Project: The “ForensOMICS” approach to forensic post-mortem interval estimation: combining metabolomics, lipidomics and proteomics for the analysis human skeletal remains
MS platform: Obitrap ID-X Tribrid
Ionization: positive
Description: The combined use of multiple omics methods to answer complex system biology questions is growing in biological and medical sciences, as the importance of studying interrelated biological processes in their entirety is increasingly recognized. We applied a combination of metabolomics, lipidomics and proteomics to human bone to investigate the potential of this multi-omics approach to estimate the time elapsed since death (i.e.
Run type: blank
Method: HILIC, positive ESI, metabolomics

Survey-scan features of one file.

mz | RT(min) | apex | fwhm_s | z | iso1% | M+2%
711.069 | 7.92 | 3.2e4 | 4 | - | - | -
290.002 | 7.92 | 3.0e4 | 4 | - | - | -
336.053 | 7.92 | 2.7e4 | 3 | - | - | -
345.003 | 7.92 | 2.6e4 | 4 | - | - | -
291.999 | 7.92 | 2.5e4 | 3 | - | - | -
343.006 | 7.93 | 3.4e4 | 4 | - | - | -
690.996 | 7.93 | 2.5e4 | 8 | - | - | -
741.097 | 7.93 | 2.4e4 | 2 | - | - | -
467.803 | 7.93 | 2.4e4 | 7 | - | - | -
147.076 | 7.94 | 2.5e4 | 7 | - | - | -
150.112 | 7.96 | 1.3e5 | 5 | - | - | -
164.920 | 7.97 | 2.4e4 | 20 | - | - | -
556.441 | 7.97 | 2.3e4 | 12 | - | - | -
519.042 | 7.98 | 5.0e4 | 3 | - | - | -
717.523 | 7.98 | 4.1e4 | 5 | - | - | -
582.593 | 7.98 | 2.3e4 | 3 | - | - | -
607.764 | 8.01 | 3.8e4 | 9 | - | - | -
865.594 | 8.01 | 3.7e4 | 13 | - | - | -
598.085 | 8.01 | 3.6e4 | 14 | - | - | -
607.959 | 8.01 | 3.6e4 | 14 | - | - | -
541.418 | 8.01 | 3.3e4 | 5 | - | - | -
640.738 | 8.01 | 3.3e4 | 23 | - | - | -
837.089 | 8.01 | 3.1e4 | 6 | - | - | -
364.342 | 8.01 | 2.8e4 | 33 | - | - | -
470.368 | 8.01 | 2.7e4 | 18 | - | - | -
921.690 | 8.01 | 2.7e4 | 32 | - | - | -
668.983 | 8.01 | 2.6e4 | 5 | - | - | -
624.956 | 8.01 | 2.6e4 | 7 | - | - | -
950.725 | 8.01 | 2.4e4 | 10 | - | - | -
398.327 | 8.01 | 2.4e4 | 8 | - | - | -
600.382 | 8.01 | 2.4e4 | 3 | - | - | -
132.102 | 8.01 | 2.3e4 | 21 | - | - | -
173.461 | 8.02 | 8.5e4 | 2 | - | - | -
170.125 | 8.02 | 3.6e4 | 8 | - | - | -
902.628 | 8.02 | 3.1e4 | 11 | - | - | -
611.722 | 8.02 | 3.0e4 | 6 | - | - | -
329.236 | 8.02 | 2.5e4 | 12 | - | - | -
216.922 | 8.02 | 5.1e4 | 5 | - | - | -
784.063 | 8.02 | 2.6e4 | 4 | - | - | -
612.761 | 8.02 | 2.4e4 | 9 | - | - | -
